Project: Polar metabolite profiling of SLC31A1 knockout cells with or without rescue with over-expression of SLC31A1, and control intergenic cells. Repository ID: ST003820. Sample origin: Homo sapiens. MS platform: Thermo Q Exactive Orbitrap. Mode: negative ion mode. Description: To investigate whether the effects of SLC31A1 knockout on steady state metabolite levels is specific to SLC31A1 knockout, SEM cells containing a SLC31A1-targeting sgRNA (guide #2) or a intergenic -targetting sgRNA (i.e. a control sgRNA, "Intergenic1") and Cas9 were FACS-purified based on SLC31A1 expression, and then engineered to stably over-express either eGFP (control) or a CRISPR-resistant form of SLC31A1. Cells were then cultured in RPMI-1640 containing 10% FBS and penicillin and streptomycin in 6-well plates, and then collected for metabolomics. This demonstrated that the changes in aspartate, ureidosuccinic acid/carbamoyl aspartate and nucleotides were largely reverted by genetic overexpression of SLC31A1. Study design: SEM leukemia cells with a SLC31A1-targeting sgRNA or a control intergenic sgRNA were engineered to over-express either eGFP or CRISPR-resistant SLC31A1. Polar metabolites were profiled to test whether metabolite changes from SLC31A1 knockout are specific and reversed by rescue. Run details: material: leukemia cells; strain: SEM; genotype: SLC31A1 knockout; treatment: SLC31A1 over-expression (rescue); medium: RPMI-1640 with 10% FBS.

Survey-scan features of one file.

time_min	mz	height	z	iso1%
1.81	242.013	6.4e7	1	8
1.81	350.975	6.2e7	1	15
1.81	306.985	3.9e7	1	14
1.81	255.233	2.8e7	1	16
1.81	735.173	2.4e7	1	37
1.81	265.029	1.3e7	1	11
1.81	454.969	1.1e7	1	23
1.81	364.985	1.0e7	1	15
1.81	347.034	9.1e6	1	18
1.81	332.006	8.2e6	-	-
1.81	169.992	6.9e6	-	-
1.81	349.009	5.5e6	-	-
1.81	309.153	5.5e6	1	22
1.81	420.034	5.0e6	1	23
1.83	94.981	1.5e7	-	-
1.83	289.980	4.5e6	1	10
1.83	379.032	3.9e6	-	-
1.83	393.022	3.9e6	1	16
1.83	423.027	3.7e6	-	-
1.88	408.981	5.5e6	1	16
1.89	293.176	6.6e6	-	-
1.89	152.989	5.5e6	-	-
1.89	274.003	5.0e6	-	-
1.89	199.170	3.9e6	-	-
1.94	547.964	6.9e7	1	24
1.97	157.123	3.7e7	1	10
1.97	171.139	1.3e7	1	12
1.97	258.008	1.2e7	1	9
1.99	165.041	9.2e6	1	5
2.02	192.049	7.2e7	1	10
2.02	333.092	5.2e7	1	17
2.02	289.102	1.7e7	1	15
2.05	143.108	2.2e7	1	8
2.05	94.981	1.7e7	-	-
2.05	279.044	1.7e7	1	12
2.05	212.012	4.0e6	-	-
2.06	323.034	5.7e6	1	14
2.09	337.133	1.1e7	1	15
2.10	242.176	1.1e7	1	13
2.12	457.054	7.7e6	1	25
2.12	275.136	6.4e6	1	11
2.12	268.029	3.6e6	1	13
2.13	129.092	2.0e7	1	7
2.13	224.039	6.4e6	1	10
2.13	312.055	3.9e6	1	14
2.18	115.076	9.3e6	1	7
2.21	129.056	3.8e6	-	-
2.23	138.020	4.6e6	-	-
2.26	153.023	4.9e7	1	4
2.34	138.020	5.7e6	-	-
2.34	129.056	4.8e6	-	-
2.37	199.975	5.4e6	1	8
2.39	155.986	2.7e7	1	6
2.39	161.036	1.2e7	1	9
2.55	138.020	8.1e6	-	-
2.55	116.907	3.9e6	-	-
2.55	118.904	3.7e6	-	-
2.58	150.990	4.7e6	-	-
2.58	91.022	4.3e6	-	-
2.71	220.018	4.9e6	-	-
2.71	161.989	4.6e6	-	-
2.74	179.995	1.7e7	-	-
2.77	138.020	8.3e6	-	-
2.77	468.953	3.8e6	-	-
2.87	178.992	2.3e8	-	-
2.87	148.994	1.3e8	-	-
2.87	222.982	1.1e8	1	9
2.87	193.008	9.9e7	1	8
2.87	446.971	7.2e7	-	-
2.87	120.999	4.1e7	-	-
2.87	170.001	2.7e7	1	8
2.87	150.002	2.6e7	1	8
2.87	122.007	2.1e7	1	6
2.87	180.988	1.0e7	-	-
2.87	147.020	8.1e6	-	-
2.87	150.990	5.5e6	-	-
2.87	448.966	5.4e6	-	-
2.87	164.989	4.1e6	-	-
2.87	261.937	3.9e6	1	7
2.98	149.997	9.1e6	1	3
3.01	447.975	1.2e7	-	-
3.01	195.003	4.2e6	1	14
3.14	121.029	9.1e6	1	8
3.22	154.963	8.7e6	-	-
3.25	152.989	1.8e7	-	-
3.27	94.981	2.1e7	-	-
3.27	138.020	7.1e6	-	-
3.30	126.968	6.9e6	-	-
3.33	110.991	5.2e6	-	-
3.35	458.909	7.8e7	1	16
3.35	120.999	3.6e7	-	-
3.41	152.989	6.1e7	-	-
3.41	107.991	6.0e6	-	-
3.43	460.905	1.2e7	-	-
3.43	135.030	3.5e6	-	-
3.46	124.993	5.2e6	1	7
3.49	122.007	1.6e7	-	-
3.49	854.882	3.5e6	-	-
3.53	410.960	7.8e6	-	-
3.57	126.968	2.2e7	-	-
3.57	110.991	1.5e7	-	-
3.57	124.991	4.8e6	-	-
3.59	124.994	7.9e6	-	-
3.62	426.968	4.6e6	-	-
3.64	427.940	1.1e8	-	-
3.64	520.964	9.8e6	-	-
3.64	426.961	3.7e6	-	-
3.67	426.937	6.9e8	-	-
3.67	428.932	8.8e7	1	16
3.67	292.965	5.0e7	1	13
3.67	156.959	5.8e6	-	-
3.72	338.957	2.3e7	-	-
3.72	382.948	1.3e7	1	17
3.72	153.992	9.4e6	-	-
3.72	139.989	6.1e6	-	-
3.72	426.913	3.7e6	-	-
3.75	184.961	1.8e8	1	6
3.75	154.963	6.9e7	-	-
3.75	122.991	4.9e7	-	-
3.75	126.968	2.5e7	-	-
3.75	822.910	1.1e7	-	-
3.75	229.959	9.8e6	1	9
3.75	291.957	5.2e6	-	-
3.78	228.951	3.8e7	-	-
3.78	110.991	2.7e7	-	-
3.78	289.953	6.2e6	-	-
3.78	149.997	4.8e6	-	-
3.80	186.957	1.5e7	-	-
3.80	156.959	7.4e6	-	-
3.80	155.966	4.6e6	-	-
3.80	136.004	3.8e6	-	-
3.83	823.913	4.4e6	-	-
3.88	110.991	3.7e7	-	-
3.88	124.994	1.2e7	-	-
3.88	416.947	5.3e6	-	-
3.88	82.996	3.8e6	-	-
3.94	87.885	6.1e6	-	-
3.94	824.908	4.0e6	-	-
3.96	139.989	1.7e7	-	-
3.99	153.992	9.3e6	-	-
4.04	124.994	1.4e7	-	-
4.07	152.989	3.0e8	1	4
4.07	122.991	6.9e7	-	-
4.07	124.987	3.9e6	-	-
4.07	154.003	3.7e6	-	-
4.09	139.989	2.4e7	-	-
4.09	823.913	3.5e6	-	-
4.12	107.991	1.7e7	-	-
4.12	164.018	6.1e6	-	-
4.17	153.993	1.4e7	-	-
4.20	154.996	4.5e6	-	-
4.20	813.922	4.3e6	-	-
4.20	153.988	3.9e6	-	-
4.23	257.970	1.9e7	-	-
4.23	204.979	6.3e6	-	-
4.23	217.986	4.4e6	-	-
4.25	110.991	4.5e7	1	7
4.25	185.969	8.7e6	-	-
4.25	395.170	3.9e6	-	-
4.28	231.982	3.0e7	-	-
4.28	258.004	4.1e6	-	-
4.28	123.986	3.7e6	-	-
4.30	260.987	2.2e7	-	-
4.31	154.985	1.4e7	-	-
4.31	123.999	7.6e6	-	-
4.31	201.991	5.0e6	-	-
4.33	196.979	3.0e7	-	-
4.33	257.872	4.6e6	-	-
4.36	153.992	1.5e7	-	-
4.36	233.981	5.7e6	-	-
4.39	303.974	5.1e7	-	-
4.39	139.989	2.5e7	-	-
4.39	151.981	8.2e6	-	-
4.39	217.986	4.9e6	-	-
4.39	201.021	4.4e6	-	-
4.39	353.974	4.4e6	-	-
4.39	259.970	3.9e6	-	-
4.39	258.004	3.8e6	-	-
4.41	257.981	3.1e9	1	14
4.41	169.992	1.5e8	-	-
4.41	197.986	1.4e8	-	-
4.41	275.979	6.3e7	-	-
4.41	140.982	2.1e7	-	-
4.41	242.982	2.0e7	-	-
4.41	213.992	1.8e7	-	-
4.41	199.982	7.2e6	-	-
4.41	123.994	5.5e6	-	-
4.44	110.991	4.7e7	-	-
4.44	198.002	3.7e6	-	-
4.46	394.755	4.6e6	-	-
4.47	230.981	8.8e6	-	-
4.47	261.973	6.4e6	-	-
4.47	256.973	4.7e6	-	-
4.47	258.094	4.5e6	-	-
4.47	212.984	3.7e6	-	-
4.49	257.967	2.3e7	-	-
4.49	139.985	5.1e6	-	-
4.49	232.986	4.9e6	-	-
4.49	214.987	4.0e6	-	-
4.49	225.997	3.5e6	-	-
4.52	229.986	3.3e8	1	12
4.52	139.989	2.5e7	-	-
4.52	87.885	1.8e7	-	-
4.52	153.993	1.4e7	-	-
4.52	812.920	1.2e7	-	-
4.52	162.002	5.0e6	-	-
4.54	122.991	6.5e7	-	-
4.54	199.010	1.9e7	-	-
4.54	244.973	8.9e6	-	-
4.54	154.993	3.5e6	-	-
4.57	352.971	2.3e7	-	-
4.57	277.975	6.8e6	-	-
4.60	257.996	2.1e7	-	-
4.60	198.990	1.2e7	-	-
4.60	309.985	9.7e6	-	-
4.60	275.972	6.4e6	-	-
4.60	258.089	4.2e6	-	-
4.60	153.988	3.8e6	-	-
4.62	350.975	2.2e8	1	15
4.62	307.989	9.1e7	-	-
4.62	110.991	4.3e7	-	-
4.62	200.017	2.4e7	-	-
4.62	227.005	1.9e7	1	14
4.62	153.992	1.3e7	-	-
4.62	135.986	7.4e6	-	-
4.65	138.986	3.9e8	-	-
4.65	155.993	3.4e7	-	-
4.65	205.986	1.1e7	-	-
4.65	170.995	1.1e7	-	-
4.65	257.963	1.1e7	-	-
4.65	304.978	7.6e6	-	-
4.65	154.996	6.0e6	-	-
4.68	261.980	2.7e7	-	-
4.68	277.995	7.9e6	-	-
4.68	395.180	4.8e6	-	-
4.68	395.995	3.6e6	-	-
4.70	139.989	2.5e7	-	-
4.70	171.015	5.6e6	-	-
4.70	305.970	4.9e6	-	-
4.73	259.984	3.1e8	-	-
4.73	261.996	9.4e6	-	-
4.73	177.979	4.6e6	-	-
4.73	307.003	4.1e6	-	-
4.76	106.996	9.6e6	-	-
4.76	216.979	7.8e6	-	-
4.76	154.003	5.0e6	-	-
4.76	395.169	3.7e6	-	-
4.78	87.885	2.4e7	-	-
4.78	162.002	6.3e6	-	-
4.78	394.923	5.5e6	-	-
4.78	278.983	3.6e6	-	-
4.80	262.989	5.7e6	-	-
4.81	203.995	9.3e6	-	-
4.81	257.959	4.5e6	-	-
4.84	123.999	1.2e7	-	-
4.84	301.011	8.9e6	-	-
4.84	164.989	3.6e6	-	-
4.86	231.989	2.7e7	-	-
4.86	139.989	2.7e7	-	-
4.86	232.973	1.7e7	-	-
4.86	171.987	9.0e6	-	-
4.86	398.967	8.6e6	-	-
4.86	215.995	7.3e6	-	-
4.86	258.004	4.3e6	-	-
4.88	395.007	5.9e6	-	-
4.89	308.981	6.3e7	-	-
4.92	258.000	8.3e6	-	-
4.92	154.996	6.2e6	-	-
4.92	175.010	4.1e6	-	-
4.94	134.007	3.8e6	-	-
4.97	306.985	7.3e8	-	-
4.97	153.997	6.8e8	-	-
4.97	273.976	6.4e7	-	-
4.97	110.991	4.2e7	-	-
4.97	87.884	2.7e7	-	-
4.97	87.883	1.6e7	-	-
4.97	172.023	1.1e7	-	-
4.97	395.176	6.1e6	-	-
4.97	232.993	5.6e6	-	-
4.97	154.995	5.5e6	-	-
4.97	257.959	3.7e6	-	-
4.99	394.923	3.9e6	-	-
4.99	245.981	3.9e6	-	-
5.05	155.000	4.7e7	-	-
5.07	153.992	1.2e7	-	-
5.07	308.990	1.1e7	1	18
5.07	306.971	6.0e6	-	-
5.07	394.758	5.2e6	-	-
5.07	257.959	4.5e6	-	-
5.07	154.995	4.2e6	-	-
5.07	257.869	3.8e6	-	-
5.10	307.003	3.7e6	-	-
5.13	398.956	9.0e6	-	-
5.13	98.743	8.0e6	-	-
5.13	395.995	3.9e6	-	-
5.15	87.884	3.1e7	-	-
5.15	87.996	9.2e6	-	-
5.18	794.935	2.3e7	-	-
5.18	274.980	9.3e6	-	-
5.18	394.761	5.3e6	-	-
5.21	792.936	2.1e8	-	-
5.21	791.013	6.1e6	-	-
5.21	813.922	5.1e6	-	-
5.21	394.878	4.2e6	-	-
5.23	394.923	6.6e6	-	-
5.23	154.996	6.3e6	-	-
5.26	396.960	3.6e8	1	16
5.26	260.993	5.8e7	-	-
5.26	395.169	4.7e6	-	-
5.26	257.869	3.7e6	-	-
5.28	394.992	2.7e7	-	-
5.29	394.756	5.2e6	-	-
5.29	175.009	4.0e6	-	-
5.31	394.987	1.5e7	-	-
5.31	257.993	1.4e7	1	12
5.31	394.930	1.3e7	-	-
5.31	795.936	6.5e6	-	-
5.31	201.992	5.4e6	-	-
5.31	123.994	4.4e6	-	-
5.31	307.003	4.0e6	-	-
5.31	257.873	4.0e6	-	-
5.31	139.985	3.9e6	-	-
5.34	394.965	4.3e9	-	-
5.34	790.938	9.5e8	1	35
5.34	87.885	3.5e7	-	-
5.34	276.988	3.1e7	-	-
5.34	87.996	1.1e7	-	-
5.34	306.967	7.2e6	-	-
5.34	321.985	7.0e6	-	-
5.34	87.995	6.0e6	-	-
5.34	258.093	4.5e6	-	-
5.37	793.938	6.8e7	-	-
5.37	395.175	5.9e6	-	-
5.37	394.750	4.5e6	-	-
5.37	257.868	3.9e6	-	-
5.39	395.968	7.0e8	-	-
5.39	394.944	3.8e7	-	-
5.39	258.090	4.8e6	-	-
5.39	233.981	4.3e6	-	-
5.42	138.020	2.9e7	-	-
5.42	151.981	7.7e6	-	-
5.42	395.180	3.5e6	-	-
5.44	154.996	4.8e6	-	-
5.44	201.001	3.5e6	-	-
5.44	813.923	3.5e6	-	-
5.47	153.993	8.5e6	-	-
5.47	153.992	7.3e6	-	-
5.47	229.981	4.2e6	-	-
5.47	257.959	3.7e6	-	-
5.50	229.016	8.4e6	-	-
5.52	94.981	1.5e7	-	-
5.52	416.947	4.4e6	1	17
5.55	228.012	6.4e7	-	-
5.55	269.039	5.2e7	-	-
5.55	272.002	3.5e7	-	-
5.55	130.087	2.5e7	1	8
5.55	198.014	1.5e7	-	-
5.58	760.964	8.5e6	1	33
5.58	319.003	5.0e6	-	-
5.60	94.981	1.7e7	-	-
5.60	270.043	9.0e6	-	-
5.60	137.104	7.3e6	-	-
5.60	199.022	5.1e6	-	-
5.63	245.015	1.8e7	-	-
5.63	178.992	4.5e6	-	-
5.71	758.966	5.1e7	1	32
5.74	275.013	1.5e8	1	13
5.74	362.993	1.5e8	1	15
5.74	316.040	7.6e6	-	-
5.76	94.981	1.9e7	-	-
5.81	89.024	4.4e7	-	-
5.81	217.020	5.6e6	-	-
5.84	246.023	5.4e6	-	-
5.89	130.087	2.1e7	-	-
5.95	726.994	3.5e7	1	32
5.97	130.087	2.5e7	-	-
6.13	89.024	4.7e7	1	4
6.24	187.042	1.2e7	-	-
6.40	89.024	2.8e7	-	-
6.50	426.937	6.5e6	1	15
6.50	258.985	4.0e6	-	-
6.61	306.985	1.0e8	1	12
6.61	257.981	9.8e7	1	12
6.61	153.997	9.5e7	-	-
6.61	138.986	1.2e7	-	-
6.61	229.986	9.9e6	1	14
6.61	350.975	8.1e6	1	16
6.61	812.920	4.9e6	1	32
6.61	276.987	4.9e6	1	10
6.61	394.987	4.8e6	-	-
6.61	416.947	4.7e6	1	22
6.90	364.991	6.1e8	1	16
6.90	128.035	1.7e8	1	6
6.90	146.046	2.2e7	1	5
6.90	321.001	1.9e7	1	13
6.90	165.997	1.2e7	1	9
6.90	730.990	6.7e6	1	33
6.90	147.030	6.3e6	1	6
6.90	120.999	4.8e6	-	-
6.90	595.976	4.2e6	1	23
